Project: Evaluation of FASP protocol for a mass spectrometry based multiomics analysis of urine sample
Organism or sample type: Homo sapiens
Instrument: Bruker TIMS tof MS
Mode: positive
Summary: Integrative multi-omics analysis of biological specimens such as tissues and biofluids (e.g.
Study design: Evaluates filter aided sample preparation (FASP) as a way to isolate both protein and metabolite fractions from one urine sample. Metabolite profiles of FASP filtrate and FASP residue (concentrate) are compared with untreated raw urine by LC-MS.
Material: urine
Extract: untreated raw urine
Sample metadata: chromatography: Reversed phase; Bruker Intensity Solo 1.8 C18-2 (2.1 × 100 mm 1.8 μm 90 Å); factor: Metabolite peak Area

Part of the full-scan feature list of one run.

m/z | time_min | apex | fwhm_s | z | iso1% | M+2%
593.324 | 8.44 | 5.7e3 | 5 | 1 | 30 | -
321.201 | 8.44 | 5.2e3 | 7 | 1 | 30 | -
519.212 | 8.44 | 3.1e3 | 7 | 1 | 33 | -
169.120 | 8.44 | 2.6e3 | 6 | - | - | -
318.206 | 8.44 | 2.5e3 | 6 | 1 | 31 | -
211.166 | 8.44 | 9.3e3 | 7 | 1 | 18 | -
363.211 | 8.44 | 6.6e3 | 7 | - | - | -
285.180 | 8.44 | 6.4e3 | 7 | 1 | 19 | -
257.186 | 8.44 | 4.5e3 | 7 | 1 | 24 | -
271.201 | 8.44 | 4.4e3 | 7 | 1 | 22 | -
479.221 | 8.44 | 3.1e3 | 14 | - | - | -
591.309 | 8.44 | 3.1e3 | 5 | 1 | 51 | -
514.257 | 8.44 | 2.9e3 | 7 | - | - | -
517.127 | 8.44 | 2.7e3 | 15 | 1 | 42 | -
187.130 | 8.44 | 2.0e3 | 6 | - | - | -
347.164 | 8.45 | 5.8e3 | 7 | 1 | 19 | -
153.125 | 8.45 | 4.4e3 | 7 | - | - | -
213.088 | 8.45 | 2.0e3 | 7 | - | - | -
311.144 | 8.46 | 8.0e3 | 9 | 1 | 20 | -
369.146 | 8.46 | 7.3e3 | 9 | 1 | 21 | -
430.325 | 8.46 | 5.0e3 | 8 | - | - | -
321.090 | 8.46 | 3.7e3 | 8 | - | - | -
263.087 | 8.46 | 3.7e3 | 8 | - | - | -
303.129 | 8.47 | 4.8e3 | 6 | 1 | 22 | -
383.092 | 8.47 | 2.7e3 | 8 | - | - | -
787.353 | 8.48 | 3.0e3 | 6 | 1 | 43 | -
507.252 | 8.48 | 2.6e3 | 8 | 1 | 40 | -
525.262 | 8.48 | 2.4e3 | 8 | - | - | -
246.092 | 8.49 | 8.6e3 | 8 | - | - | -
142.063 | 8.49 | 4.8e3 | 8 | - | - | -
409.177 | 8.49 | 3.0e3 | 14 | 1 | 30 | -
170.073 | 8.49 | 2.2e3 | 6 | - | - | -
416.345 | 8.49 | 2.0e3 | 5 | - | - | -
268.073 | 8.49 | 2.0e3 | 8 | - | - | -
129.064 | 8.50 | 8.2e3 | 8 | - | - | -
356.238 | 8.50 | 3.9e3 | 6 | 1 | 29 | -
414.225 | 8.50 | 2.7e3 | 7 | - | - | -
541.257 | 8.50 | 1.8e3 | 8 | 1 | 34 | -
350.236 | 8.50 | 1.8e3 | 6 | - | - | -
147.074 | 8.52 | 9.1e3 | 8 | - | - | -
273.166 | 8.52 | 2.4e3 | 8 | - | - | -
349.232 | 8.53 | 6.0e3 | 7 | - | - | -
354.222 | 8.53 | 5.1e3 | 8 | 1 | 24 | -
490.257 | 8.53 | 4.1e3 | 7 | - | - | -
795.249 | 8.53 | 2.9e3 | 6 | 1 | 48 | -
255.138 | 8.53 | 2.1e3 | 8 | - | - | -
370.253 | 8.54 | 3.4e3 | 7 | 1 | 23 | -
255.155 | 8.54 | 1.9e3 | 15 | - | - | -
191.104 | 8.54 | 1.8e3 | 10 | - | - | -
89.037 | 8.55 | 6.2e3 | 4 | - | - | -
63.022 | 8.55 | 5.2e3 | 8 | - | - | -
61.006 | 8.55 | 5.1e3 | 7 | - | - | -
62.014 | 8.55 | 3.6e3 | 7 | - | - | -
402.279 | 8.55 | 3.3e3 | 6 | 1 | 31 | -
65.038 | 8.55 | 2.2e3 | 2 | - | - | -
351.100 | 8.55 | 2.2e3 | 3 | - | - | -
474.166 | 8.55 | 2.0e3 | 8 | 1 | 33 | -
74.014 | 8.55 | 1.9e3 | 5 | - | - | -
253.150 | 8.56 | 4.3e3 | 5 | - | - | -
101.069 | 8.56 | 4.2e3 | 6 | - | - | -
84.043 | 8.56 | 3.2e3 | 7 | - | - | -
173.053 | 8.56 | 2.3e3 | 6 | - | - | -
53.001 | 8.56 | 1.9e3 | 12 | - | - | -
142.121 | 8.56 | 1.9e3 | 8 | - | - | -
125.094 | 8.57 | 5.2e3 | 8 | - | - | -
566.278 | 8.57 | 2.1e3 | 8 | - | - | -
455.183 | 8.57 | 2.0e3 | 11 | - | - | -
201.088 | 8.58 | 2.6e3 | 8 | - | - | -
317.206 | 8.58 | 2.3e3 | 9 | - | - | -
251.124 | 8.59 | 8.8e3 | 6 | - | - | -
130.063 | 8.59 | 7.5e3 | 9 | 1 | 13 | -
573.149 | 8.59 | 7.2e3 | 7 | 1 | 30 | -
172.073 | 8.59 | 4.9e3 | 8 | - | - | -
189.088 | 8.59 | 4.2e3 | 8 | - | - | -
269.086 | 8.59 | 3.0e3 | 7 | - | - | -
560.319 | 8.59 | 2.8e3 | 10 | - | - | -
310.694 | 8.59 | 2.5e3 | 6 | - | - | -
301.113 | 8.59 | 1.8e3 | 5 | - | - | -
453.337 | 8.60 | 6.8e3 | 4 | 2 | 53 | -
507.215 | 8.60 | 5.1e3 | 7 | 1 | 35 | -
459.203 | 8.60 | 4.3e3 | 8 | 1 | 44 | -
464.153 | 8.60 | 1.7e3 | 8 | - | - | -
565.274 | 8.61 | 7.4e3 | 8 | - | - | -
342.222 | 8.61 | 3.5e3 | 8 | - | - | -
51.022 | 8.61 | 3.1e3 | 8 | - | - | -
85.027 | 8.61 | 3.1e3 | 6 | - | - | -
299.196 | 8.62 | 1.9e3 | 8 | - | - | -
241.140 | 8.63 | 3.6e3 | 7 | - | - | -
211.091 | 8.63 | 2.8e3 | 6 | - | - | -
332.238 | 8.64 | 7.6e3 | 6 | 1 | 27 | -
501.222 | 8.64 | 2.7e3 | 6 | 1 | 30 | -
398.247 | 8.64 | 2.4e3 | 6 | - | - | -
329.206 | 8.64 | 2.0e3 | 8 | - | - | -
463.151 | 8.65 | 8.7e3 | 6 | - | - | -
228.060 | 8.65 | 7.8e3 | 7 | 1 | 16 | -
247.129 | 8.65 | 6.0e3 | 7 | - | - | -
501.201 | 8.65 | 5.5e3 | 7 | - | - | -
53.038 | 8.65 | 4.9e3 | 10 | - | - | -
265.140 | 8.65 | 4.8e3 | 7 | 1 | 21 | -
103.053 | 8.65 | 4.5e3 | 8 | - | - | -
207.101 | 8.65 | 3.6e3 | 14 | - | - | -
50.014 | 8.65 | 3.1e3 | 8 | - | - | -
77.038 | 8.65 | 2.7e3 | 9 | - | - | -
205.083 | 8.65 | 2.6e3 | 9 | - | - | -
403.227 | 8.65 | 2.4e3 | 8 | 1 | 25 | -
303.127 | 8.66 | 5.4e3 | 6 | 1 | 20 | -
331.170 | 8.66 | 4.9e3 | 7 | - | - | -
151.073 | 8.66 | 4.8e3 | 8 | - | - | -
646.240 | 8.66 | 4.2e3 | 6 | 1 | 36 | -
748.343 | 8.67 | 5.4e3 | 3 | 1 | 55 | 16
263.134 | 8.67 | 2.6e3 | 7 | - | - | -
209.151 | 8.67 | 2.2e3 | 8 | - | - | -
456.144 | 8.67 | 2.1e3 | 3 | - | - | -
253.150 | 8.68 | 7.5e3 | 6 | - | - | -
412.209 | 8.68 | 5.6e3 | 6 | - | - | -
191.140 | 8.68 | 2.6e3 | 9 | - | - | -
585.293 | 8.68 | 2.5e3 | 7 | - | - | -
204.083 | 8.68 | 2.4e3 | 7 | - | - | -
560.299 | 8.69 | 5.1e3 | 8 | - | - | -
235.129 | 8.69 | 3.7e3 | 9 | - | - | -
278.098 | 8.69 | 2.8e3 | 8 | - | - | -
347.217 | 8.69 | 2.4e3 | 7 | - | - | -
329.133 | 8.69 | 2.2e3 | 9 | 1 | 33 | -
296.205 | 8.69 | 2.0e3 | 7 | - | - | -
197.126 | 8.70 | 4.8e3 | 7 | - | - | -
361.196 | 8.70 | 3.3e3 | 9 | - | - | -
221.125 | 8.70 | 3.3e3 | 7 | - | - | -
440.273 | 8.70 | 2.5e3 | 6 | 1 | 39 | -
425.136 | 8.70 | 2.4e3 | 8 | - | - | -
295.150 | 8.71 | 6.1e3 | 7 | 1 | 25 | -
471.230 | 8.71 | 3.9e3 | 6 | 1 | 46 | -
367.242 | 8.71 | 3.8e3 | 7 | 1 | 39 | -
277.140 | 8.71 | 3.7e3 | 7 | - | - | -
290.171 | 8.71 | 3.0e3 | 8 | - | - | -
411.157 | 8.71 | 2.7e3 | 9 | 1 | 35 | -
293.116 | 8.71 | 1.9e3 | 8 | - | - | -
388.315 | 8.71 | 1.9e3 | 5 | - | - | -
574.260 | 8.71 | 1.8e3 | 7 | - | - | -
349.181 | 8.71 | 1.8e3 | 7 | - | - | -
349.232 | 8.72 | 7.5e3 | 6 | 1 | 28 | -
203.067 | 8.72 | 7.4e3 | 7 | 1 | 17 | -
371.162 | 8.72 | 5.1e3 | 7 | 1 | 21 | -
292.114 | 8.72 | 4.9e3 | 7 | - | - | -
537.225 | 8.72 | 2.2e3 | 8 | - | - | -
324.103 | 8.72 | 1.9e3 | 9 | - | - | -
283.201 | 8.72 | 1.9e3 | 6 | 1 | 26 | -
176.104 | 8.72 | 1.8e3 | 7 | - | - | -
561.302 | 8.72 | 1.7e3 | 7 | - | - | -
295.201 | 8.73 | 8.9e3 | 6 | - | - | -
565.254 | 8.73 | 7.9e3 | 6 | 1 | 38 | -
525.262 | 8.73 | 6.0e3 | 6 | 1 | 31 | -
459.230 | 8.73 | 3.0e3 | 6 | 1 | 46 | -
277.191 | 8.73 | 2.4e3 | 6 | - | - | -
209.114 | 8.73 | 2.0e3 | 12 | - | - | -
134.094 | 8.73 | 8.4e3 | 7 | - | - | -
529.287 | 8.73 | 7.9e3 | 5 | 1 | 28 | 10
509.266 | 8.73 | 5.2e3 | 9 | - | - | -
195.062 | 8.73 | 2.0e3 | 8 | - | - | -
469.198 | 8.74 | 9.5e3 | 8 | 1 | 25 | -
235.166 | 8.74 | 9.2e3 | 8 | 1 | 20 | -
511.276 | 8.74 | 5.2e3 | 5 | 1 | 34 | -
455.217 | 8.75 | 6.8e3 | 6 | 1 | 28 | -
227.124 | 8.75 | 3.0e3 | 13 | - | - | -
217.155 | 8.75 | 2.5e3 | 8 | - | - | -
195.633 | 8.75 | 2.4e3 | 5 | - | - | -
265.147 | 8.75 | 2.2e3 | 3 | - | - | -
261.118 | 8.75 | 1.9e3 | 7 | - | - | -
397.217 | 8.75 | 1.8e3 | 9 | - | - | -
276.155 | 8.76 | 9.2e3 | 8 | 1 | 17 | -
311.160 | 8.76 | 3.9e3 | 7 | 1 | 30 | -
203.176 | 8.76 | 3.1e3 | 8 | 1 | 19 | -
267.118 | 8.76 | 3.0e3 | 9 | - | - | -
415.227 | 8.76 | 2.9e3 | 8 | 1 | 35 | -
273.156 | 8.76 | 2.2e3 | 7 | - | - | -
305.098 | 8.76 | 2.2e3 | 8 | - | - | -
385.143 | 8.76 | 1.9e3 | 9 | - | - | -
337.102 | 8.76 | 1.7e3 | 7 | 1 | 37 | -
466.200 | 8.77 | 5.4e3 | 7 | 1 | 26 | -
363.100 | 8.77 | 5.2e3 | 8 | - | - | -
549.153 | 8.77 | 2.5e3 | 8 | 1 | 32 | -
355.112 | 8.78 | 6.3e3 | 8 | 1 | 29 | 13
400.263 | 8.78 | 5.0e3 | 6 | 1 | 28 | 9
253.119 | 8.78 | 2.8e3 | 7 | - | - | -
333.237 | 8.78 | 1.7e3 | 8 | - | - | -
411.195 | 8.79 | 7.5e3 | 7 | - | - | -
481.235 | 8.79 | 6.4e3 | 7 | 1 | 23 | -
305.206 | 8.79 | 5.0e3 | 8 | - | - | -
221.187 | 8.79 | 4.7e3 | 7 | - | - | -
283.162 | 8.79 | 4.0e3 | 10 | 1 | 24 | -
429.206 | 8.79 | 3.3e3 | 8 | - | - | -
536.188 | 8.79 | 3.0e3 | 9 | 1 | 32 | -
305.181 | 8.79 | 2.8e3 | 26 | 1 | 23 | -
477.256 | 8.79 | 2.7e3 | 5 | 1 | 38 | -
345.201 | 8.79 | 2.7e3 | 10 | - | - | -
147.114 | 8.79 | 2.0e3 | 9 | - | - | -
73.027 | 8.79 | 1.8e3 | 18 | - | - | -
55.017 | 8.79 | 1.8e3 | 5 | - | - | -
133.063 | 8.80 | 9.4e3 | 8 | 1 | 13 | -
253.176 | 8.80 | 5.6e3 | 7 | - | - | -
379.206 | 8.80 | 2.6e3 | 7 | - | - | -
447.217 | 8.80 | 2.5e3 | 6 | 1 | 34 | -
149.057 | 8.80 | 2.3e3 | 8 | - | - | -
425.197 | 8.80 | 2.2e3 | 6 | - | - | -
539.241 | 8.80 | 2.1e3 | 10 | 1 | 51 | -
91.053 | 8.80 | 1.8e3 | 9 | - | - | -
304.194 | 8.81 | 6.7e3 | 8 | - | - | -
520.216 | 8.81 | 4.4e3 | 8 | 1 | 24 | -
187.072 | 8.81 | 2.0e3 | 8 | - | - | -
239.197 | 8.81 | 1.9e3 | 7 | - | - | -
161.057 | 8.81 | 1.8e3 | 9 | - | - | -
245.150 | 8.81 | 1.8e3 | 8 | - | - | -
239.176 | 8.82 | 4.9e3 | 8 | - | - | -
85.027 | 8.82 | 3.9e3 | 10 | - | - | -
424.194 | 8.83 | 6.5e3 | 6 | - | - | -
213.182 | 8.83 | 2.0e3 | 7 | - | - | -
60.080 | 8.84 | 3.8e3 | 12 | - | - | -
165.088 | 8.84 | 3.1e3 | 10 | - | - | -
535.185 | 8.85 | 8.8e3 | 9 | - | - | -
107.047 | 8.85 | 2.7e3 | 7 | - | - | -
523.246 | 8.86 | 7.3e3 | 8 | - | - | -
751.403 | 8.86 | 4.1e3 | 6 | - | - | -
722.310 | 8.86 | 3.0e3 | 3 | 1 | 52 | -
413.208 | 8.86 | 3.0e3 | 11 | - | - | -
477.166 | 8.86 | 2.5e3 | 7 | - | - | -
279.155 | 8.86 | 2.2e3 | 8 | - | - | -
363.211 | 8.87 | 5.9e3 | 8 | - | - | -
514.257 | 8.87 | 4.2e3 | 8 | 1 | 33 | -
317.206 | 8.87 | 2.5e3 | 7 | - | - | -
269.186 | 8.87 | 1.8e3 | 10 | - | - | -
278.171 | 8.88 | 8.8e3 | 9 | 1 | 23 | -
557.262 | 8.88 | 8.2e3 | 8 | - | - | -
744.388 | 8.88 | 3.7e3 | 3 | 1 | 39 | -
499.237 | 8.88 | 2.5e3 | 8 | 1 | 18 | -
197.187 | 8.88 | 1.8e3 | 9 | - | - | -
451.259 | 8.88 | 1.8e3 | 7 | - | - | -
261.121 | 8.89 | 3.7e3 | 8 | 1 | 20 | -
334.199 | 8.89 | 2.7e3 | 6 | - | - | -
61.010 | 8.89 | 2.6e3 | 5 | - | - | -
447.228 | 8.89 | 2.4e3 | 5 | - | - | -
752.406 | 8.89 | 2.2e3 | 6 | - | - | -
69.069 | 8.89 | 2.0e3 | 5 | - | - | -
144.079 | 8.89 | 1.9e3 | 6 | - | - | -
544.276 | 8.90 | 8.9e3 | 8 | - | - | -
153.125 | 8.90 | 5.3e3 | 5 | 1 | 20 | -
201.161 | 8.90 | 4.2e3 | 7 | - | - | -
489.241 | 8.90 | 3.6e3 | 8 | - | - | -
135.115 | 8.90 | 3.5e3 | 5 | - | - | -
171.135 | 8.90 | 2.5e3 | 5 | - | - | -
508.255 | 8.90 | 2.4e3 | 9 | - | - | -
466.310 | 8.90 | 1.8e3 | 6 | 1 | 40 | -
790.428 | 8.90 | 1.7e3 | 4 | 1 | 37 | -
558.282 | 8.91 | 5.1e3 | 6 | 1 | 37 | -
219.171 | 8.91 | 3.5e3 | 8 | - | - | -
354.222 | 8.91 | 3.5e3 | 6 | - | - | -
311.196 | 8.91 | 2.9e3 | 7 | - | - | -
434.230 | 8.91 | 2.1e3 | 6 | - | - | -
601.288 | 8.92 | 8.5e3 | 6 | 1 | 29 | -
563.238 | 8.92 | 7.2e3 | 6 | 1 | 32 | -
541.257 | 8.92 | 5.6e3 | 7 | 1 | 33 | -
239.161 | 8.92 | 4.8e3 | 9 | 1 | 27 | -
513.292 | 8.92 | 3.7e3 | 4 | 1 | 27 | -
505.236 | 8.92 | 2.8e3 | 6 | 1 | 36 | -
524.249 | 8.92 | 2.4e3 | 8 | - | - | -
350.235 | 8.92 | 2.4e3 | 8 | - | - | -
472.212 | 8.92 | 2.2e3 | 5 | - | - | -
364.214 | 8.92 | 1.9e3 | 6 | - | - | -
455.183 | 8.93 | 4.7e3 | 11 | 1 | 26 | -
450.227 | 8.93 | 2.2e3 | 4 | - | - | -
435.193 | 8.93 | 2.2e3 | 8 | - | - | -
299.196 | 8.93 | 2.1e3 | 7 | 1 | 30 | -
478.165 | 8.93 | 1.9e3 | 10 | - | - | -
433.201 | 8.93 | 1.7e3 | 9 | - | - | -
221.150 | 8.94 | 3.0e3 | 12 | - | - | -
203.067 | 8.94 | 2.2e3 | 8 | - | - | -
217.156 | 8.94 | 1.8e3 | 8 | - | - | -
414.331 | 8.95 | 7.8e3 | 5 | 1 | 34 | -
255.192 | 8.95 | 2.1e3 | 9 | - | - | -
345.183 | 8.96 | 4.3e3 | 12 | 1 | 21 | -
271.201 | 8.96 | 3.6e3 | 9 | - | - | -
545.278 | 8.96 | 2.4e3 | 8 | 1 | 20 | -
525.262 | 8.97 | 8.6e3 | 9 | 1 | 37 | -
565.254 | 8.97 | 7.7e3 | 8 | 1 | 34 | -
505.201 | 8.97 | 7.0e3 | 7 | 1 | 25 | 12
507.252 | 8.97 | 6.7e3 | 9 | - | - | -
320.145 | 8.97 | 5.1e3 | 7 | - | - | -
492.126 | 8.97 | 4.0e3 | 6 | 1 | 36 | -
367.241 | 8.97 | 3.1e3 | 8 | - | - | -
289.212 | 8.97 | 2.6e3 | 13 | 1 | 25 | -
253.140 | 8.97 | 2.4e3 | 17 | - | - | -
253.191 | 8.97 | 2.1e3 | 9 | - | - | -
415.191 | 8.98 | 2.8e3 | 10 | - | - | -
94.031 | 8.98 | 2.0e3 | 4 | - | - | -
281.098 | 8.98 | 1.8e3 | 7 | - | - | -
257.171 | 8.99 | 2.5e3 | 7 | - | - | -
307.197 | 9.00 | 8.0e3 | 8 | 1 | 20 | -
483.227 | 9.00 | 7.9e3 | 8 | 1 | 28 | 7
397.180 | 9.00 | 2.2e3 | 9 | - | - | -
267.119 | 9.01 | 8.2e3 | 8 | 1 | 18 | -
343.133 | 9.01 | 6.9e3 | 8 | 1 | 22 | -
420.180 | 9.01 | 5.8e3 | 8 | 1 | 18 | -
292.188 | 9.01 | 4.8e3 | 6 | - | - | -
167.104 | 9.01 | 4.0e3 | 8 | 1 | 18 | -
307.111 | 9.01 | 2.3e3 | 8 | - | - | -
227.136 | 9.01 | 2.1e3 | 2 | - | - | -
511.246 | 9.02 | 4.0e3 | 8 | - | - | -
259.093 | 9.02 | 3.3e3 | 9 | 1 | 21 | -
463.185 | 9.02 | 3.0e3 | 8 | - | - | -
326.191 | 9.02 | 2.9e3 | 5 | 1 | 35 | -
271.161 | 9.03 | 8.1e3 | 7 | 1 | 23 | -
468.216 | 9.03 | 4.5e3 | 8 | 1 | 30 | -
249.108 | 9.03 | 3.3e3 | 12 | - | - | -
411.157 | 9.03 | 3.2e3 | 8 | - | - | -
130.048 | 9.03 | 3.0e3 | 7 | - | - | -
207.098 | 9.03 | 2.1e3 | 12 | - | - | -
293.142 | 9.03 | 1.9e3 | 7 | - | - | -
219.135 | 9.04 | 1.8e3 | 11 | - | - | -
201.124 | 9.04 | 1.8e3 | 11 | - | - | -
287.196 | 9.05 | 2.1e3 | 13 | - | - | -
232.982 | 9.05 | 1.7e3 | 12 | - | - | -
404.295 | 9.06 | 1.8e3 | 5 | 1 | 33 | -
360.269 | 9.06 | 1.7e3 | 5 | 1 | 30 | -
644.272 | 9.07 | 3.6e3 | 8 | 1 | 39 | -
524.242 | 9.08 | 5.3e3 | 7 | - | - | -
486.167 | 9.08 | 4.6e3 | 9 | - | - | -
226.141 | 9.08 | 2.4e3 | 8 | - | - | -
219.098 | 9.08 | 2.3e3 | 7 | - | - | -
233.150 | 9.09 | 2.3e3 | 9 | - | - | -
435.122 | 9.10 | 3.7e3 | 9 | - | - | -
130.063 | 9.10 | 2.1e3 | 9 | - | - | -
344.238 | 9.11 | 8.7e3 | 7 | 1 | 25 | -
533.265 | 9.11 | 4.1e3 | 8 | - | - | -
463.151 | 9.11 | 2.1e3 | 10 | - | - | -
571.314 | 9.11 | 2.1e3 | 6 | - | - | -
257.149 | 9.12 | 2.6e3 | 5 | 2 | 33 | -
504.273 | 9.13 | 8.7e3 | 6 | 1 | 30 | 9
297.217 | 9.13 | 6.1e3 | 7 | 1 | 27 | -
333.237 | 9.13 | 2.8e3 | 13 | - | - | -
549.259 | 9.13 | 2.6e3 | 8 | 1 | 43 | -
435.216 | 9.13 | 8.7e3 | 7 | 1 | 28 | 8
381.185 | 9.13 | 6.5e3 | 5 | 1 | 21 | -
205.156 | 9.13 | 4.5e3 | 7 | 1 | 23 | -
491.257 | 9.13 | 4.0e3 | 8 | - | - | -
81.069 | 9.13 | 2.4e3 | 8 | - | - | -
197.151 | 9.13 | 2.0e3 | 9 | - | - | -
474.250 | 9.13 | 1.7e3 | 9 | - | - | -
452.242 | 9.14 | 3.8e3 | 8 | 1 | 29 | -
275.127 | 9.14 | 2.2e3 | 8 | - | - | -
473.171 | 9.14 | 2.0e3 | 8 | - | - | -
475.261 | 9.14 | 1.9e3 | 8 | 1 | 32 | -
363.175 | 9.14 | 1.8e3 | 4 | - | - | -
255.155 | 9.15 | 7.3e3 | 8 | 1 | 19 | -
292.153 | 9.15 | 5.1e3 | 7 | 1 | 18 | -
202.214 | 9.15 | 4.5e3 | 5 | 1 | 20 | -
317.241 | 9.15 | 2.5e3 | 7 | 1 | 23 | -
289.159 | 9.15 | 2.1e3 | 9 | - | - | -
69.069 | 9.15 | 2.0e3 | 7 | - | - | -
314.728 | 9.15 | 1.9e3 | 8 | - | - | -
752.406 | 9.15 | 1.8e3 | 10 | - | - | -
299.232 | 9.16 | 4.1e3 | 8 | 1 | 29 | -
281.222 | 9.16 | 3.5e3 | 7 | - | - | -
256.211 | 9.16 | 3.3e3 | 8 | - | - | -
247.129 | 9.17 | 2.5e3 | 9 | - | - | -
492.261 | 9.17 | 1.7e3 | 6 | - | - | -
316.190 | 9.18 | 7.8e3 | 5 | 1 | 18 | 6
326.228 | 9.18 | 5.2e3 | 13 | 1 | 23 | -
585.294 | 9.18 | 4.5e3 | 4 | 1 | 33 | -
265.139 | 9.18 | 2.7e3 | 10 | - | - | -
274.140 | 9.18 | 2.3e3 | 9 | - | - | -
301.212 | 9.19 | 9.6e3 | 9 | - | - | -
603.304 | 9.19 | 7.3e3 | 5 | 1 | 39 | 12
295.201 | 9.19 | 6.6e3 | 5 | - | - | -
489.241 | 9.19 | 4.9e3 | 10 | 1 | 35 | -
473.246 | 9.19 | 3.8e3 | 8 | - | - | -
290.265 | 9.19 | 3.7e3 | 5 | 1 | 25 | -
94.031 | 9.19 | 3.5e3 | 5 | - | - | -
239.138 | 9.19 | 1.8e3 | 10 | - | - | -
521.231 | 9.20 | 3.5e3 | 8 | 1 | 41 | -
413.172 | 9.20 | 3.1e3 | 15 | - | - | -
272.146 | 9.22 | 3.8e3 | 7 | 1 | 19 | -
219.171 | 9.22 | 2.9e3 | 6 | - | - | -
287.196 | 9.23 | 5.9e3 | 9 | - | - | -
311.196 | 9.24 | 3.7e3 | 9 | - | - | -
320.145 | 9.24 | 2.6e3 | 7 | - | - | -
601.288 | 9.24 | 1.8e3 | 5 | - | - | -
700.380 | 9.25 | 5.7e3 | 6 | 1 | 49 | 16
751.403 | 9.25 | 4.0e3 | 12 | - | - | -
501.132 | 9.25 | 2.9e3 | 9 | - | - | -
440.240 | 9.25 | 2.9e3 | 6 | - | - | -
245.089 | 9.25 | 2.2e3 | 9 | - | - | -
288.200 | 9.25 | 2.1e3 | 3 | - | - | -
221.078 | 9.26 | 5.8e3 | 9 | 1 | 14 | -
343.113 | 9.26 | 3.2e3 | 10 | - | - | -
233.077 | 9.26 | 3.1e3 | 9 | - | - | -
203.067 | 9.26 | 2.8e3 | 8 | - | - | -
579.173 | 9.26 | 2.7e3 | 9 | - | - | -
299.196 | 9.26 | 2.5e3 | 10 | - | - | -
253.151 | 9.26 | 2.1e3 | 8 | - | - | -
450.169 | 9.27 | 5.6e3 | 9 | 1 | 32 | -
262.234 | 9.27 | 3.7e3 | 5 | 1 | 23 | -
319.222 | 9.28 | 4.5e3 | 10 | - | - | -
